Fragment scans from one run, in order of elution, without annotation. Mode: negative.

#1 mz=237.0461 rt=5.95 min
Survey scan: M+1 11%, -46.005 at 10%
strong (>30%): 74.023 118.050

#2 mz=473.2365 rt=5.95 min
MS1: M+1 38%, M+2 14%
strong (>30%): 130.090 443.212
medium (5-30%): 78.954 113.037 183.108 196.065 200.054 215.109 227.101 310.140 327.154 343.883 411.235 443.235 447.205 473.232

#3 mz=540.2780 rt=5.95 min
strong (>30%): 155.039 215.064 259.092 298.145 315.166 443.218 473.226

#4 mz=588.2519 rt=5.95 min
strong (>30%): 349.148 363.071 385.051 409.010
medium (5-30%): 215.058 259.085 349.124 400.071 446.985 447.214 526.068 540.253

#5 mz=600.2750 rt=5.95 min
strong (>30%): 217.121
medium (5-30%): 173.131 201.051 258.177 349.145 414.890 556.282 598.459

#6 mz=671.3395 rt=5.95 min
strong (>30%): 627.284 627.319 671.339
medium (5-30%): 217.113 259.078 385.046 583.267 583.966 609.297 627.347 628.277 628.305

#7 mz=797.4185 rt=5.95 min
strong (>30%): 540.269 583.267 613.000 627.305 671.350 735.085 736.053 753.982 775.854

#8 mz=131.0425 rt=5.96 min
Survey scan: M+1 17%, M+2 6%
strong (>30%): 41.998 87.039

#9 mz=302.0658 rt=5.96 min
strong (>30%): 59.010 61.984 74.023 78.961 113.025 118.053 131.046 135.029 145.095 152.983 152.999 161.050 165.055 171.000 184.108 217.119

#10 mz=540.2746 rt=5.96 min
strong (>30%): 259.078 259.096 273.109 298.140 315.173

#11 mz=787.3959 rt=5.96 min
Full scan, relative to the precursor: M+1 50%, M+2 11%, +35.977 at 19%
strong (>30%): 497.271 727.375 757.377 787.399
medium (5-30%): 259.103 540.266 658.361 721.369 728.353 728.406 739.373 739.392 758.379
weak (<5%): 118.052 229.094 259.090 356.114 465.245 480.245 497.240 498.237 725.095 725.341 728.383 742.926 755.376 758.410 769.346 769.389 773.382

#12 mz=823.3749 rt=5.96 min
strong (>30%): 497.277 727.360 757.377 787.395
medium (5-30%): 259.092 289.104 480.239 497.237 725.338 727.326 727.409 728.361 739.346 739.369 755.337 757.339 758.375 769.374 769.401 779.352 788.397 791.797

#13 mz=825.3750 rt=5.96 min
strong (>30%): 118.058 259.090 727.371 757.346 757.374 757.424 787.379 787.403 825.374
medium (5-30%): 497.274 584.054 719.974 728.368 739.361 758.364 759.362 759.390 765.998 787.328 789.379 795.415 795.455 823.333 823.377

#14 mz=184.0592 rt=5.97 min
strong (>30%): 59.013 102.061

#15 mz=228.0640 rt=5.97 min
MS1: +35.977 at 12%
strong (>30%): 78.958 148.028
medium (5-30%): 42.000 69.005 75.944 79.961 96.970 154.028

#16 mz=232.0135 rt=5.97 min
strong (>30%): 43.001 72.994 74.021 78.961 131.018 148.028 154.089 169.978

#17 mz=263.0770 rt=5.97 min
strong (>30%): 59.017 74.023 131.013 147.068

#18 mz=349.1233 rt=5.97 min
strong (>30%): 61.984 118.047 141.020 177.039 195.043 195.053 265.145 289.066

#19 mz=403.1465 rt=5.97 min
strong (>30%): 74.022 99.055 153.022 156.031 158.093 159.100 179.047 233.009 253.097 259.024 265.097 315.131 359.164

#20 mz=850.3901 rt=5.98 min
strong (>30%): 727.379 757.381 787.391 787.414
medium (5-30%): 497.230 497.262 497.287 611.064 728.345 757.339 757.420 758.356 758.387 760.381 769.366 788.373 790.386 850.388 850.400

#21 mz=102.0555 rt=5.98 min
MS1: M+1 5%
strong (>30%): 61.988

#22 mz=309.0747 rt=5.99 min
strong (>30%): 123.058 128.034
medium (5-30%): 41.999 74.029 100.003 113.070 173.047
weak (<5%): 73.029 74.034 84.042 99.054 111.053 131.041 140.032 141.059 155.043 167.036 173.040 182.047 185.056 188.945 200.052

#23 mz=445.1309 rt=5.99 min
strong (>30%): 61.988
medium (5-30%): 118.053
weak (<5%): 74.028 119.034 161.047

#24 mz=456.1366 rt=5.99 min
strong (>30%): 72.992
medium (5-30%): 61.989 119.038 156.026 179.056
weak (<5%): 87.006 89.017 119.026

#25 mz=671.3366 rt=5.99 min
strong (>30%): 627.297 627.315 671.346
medium (5-30%): 426.028 483.042 566.051

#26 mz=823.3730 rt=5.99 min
strong (>30%): 671.342 757.377 787.394 787.426
medium (5-30%): 259.083 259.107 289.101 497.267 637.988 671.320 671.360 671.386 672.333 727.325 727.363 728.375 739.364 755.360 758.402 788.388 823.377

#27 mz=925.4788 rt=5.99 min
strong (>30%): 259.089 671.331 706.050 727.374 757.365 757.396 769.404 787.351 787.378 787.394 823.336 837.935 864.058 866.062 881.401 881.451 881.964 881.997 882.410

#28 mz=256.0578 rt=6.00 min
strong (>30%): 59.010 61.985 74.027 102.057 109.041 113.078 118.048 124.054 171.075

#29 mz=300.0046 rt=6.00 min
strong (>30%): 74.023 118.056 263.982
medium (5-30%): 61.983 140.052 154.947 180.951 198.956 238.001 263.963

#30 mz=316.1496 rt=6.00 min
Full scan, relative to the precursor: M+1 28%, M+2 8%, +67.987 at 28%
strong (>30%): 72.992 74.028 78.954 89.033 118.047 128.040 128.072 132.043 141.066 171.005 179.111 223.110 242.080

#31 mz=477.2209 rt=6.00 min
strong (>30%): 165.037 195.051 256.135 477.217

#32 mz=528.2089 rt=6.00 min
strong (>30%): 89.025 118.055 119.026 145.064 179.049 179.067 180.063 200.054 256.126 263.074 341.027 343.039 368.920 423.026

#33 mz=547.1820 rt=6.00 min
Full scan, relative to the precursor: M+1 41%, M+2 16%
strong (>30%): 164.037 179.056
medium (5-30%): 89.029 101.021 119.040 145.059 161.036 165.037 200.056 263.072 359.044

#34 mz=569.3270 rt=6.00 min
strong (>30%): 89.027 164.038 179.056 259.098 309.163 327.202 341.173 341.183 341.199 343.992 355.194 409.057 454.263 469.129 501.211 537.304 551.321

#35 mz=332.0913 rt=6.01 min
strong (>30%): 74.027 88.020 171.004
medium (5-30%): 41.999 78.955 97.039 118.047 137.068 141.060 145.061 152.992 185.064 187.009 203.080

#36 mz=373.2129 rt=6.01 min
strong (>30%): 59.017 74.018 124.053 143.029 145.100 177.042 195.047 197.097 216.015 231.023 257.189 343.205

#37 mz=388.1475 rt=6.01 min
strong (>30%): 59.010 74.022 118.053 141.011 165.033 217.996 243.100

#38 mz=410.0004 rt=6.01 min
strong (>30%): 114.010 195.041 237.970 246.899 283.978 320.084 320.114

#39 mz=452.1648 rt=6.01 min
strong (>30%): 302.120 332.126 332.136 362.113 404.153 422.151

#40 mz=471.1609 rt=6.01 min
strong (>30%): 118.050 308.126 327.996 365.971 383.013 471.161

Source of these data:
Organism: Homo sapiens
Mass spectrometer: ABI Sciex 6600 TripleTOF
Study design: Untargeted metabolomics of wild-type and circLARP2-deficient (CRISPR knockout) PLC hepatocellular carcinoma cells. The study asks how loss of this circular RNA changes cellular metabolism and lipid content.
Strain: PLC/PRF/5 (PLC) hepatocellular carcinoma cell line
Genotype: circLARP2 knockout
Material: Cultured cells
This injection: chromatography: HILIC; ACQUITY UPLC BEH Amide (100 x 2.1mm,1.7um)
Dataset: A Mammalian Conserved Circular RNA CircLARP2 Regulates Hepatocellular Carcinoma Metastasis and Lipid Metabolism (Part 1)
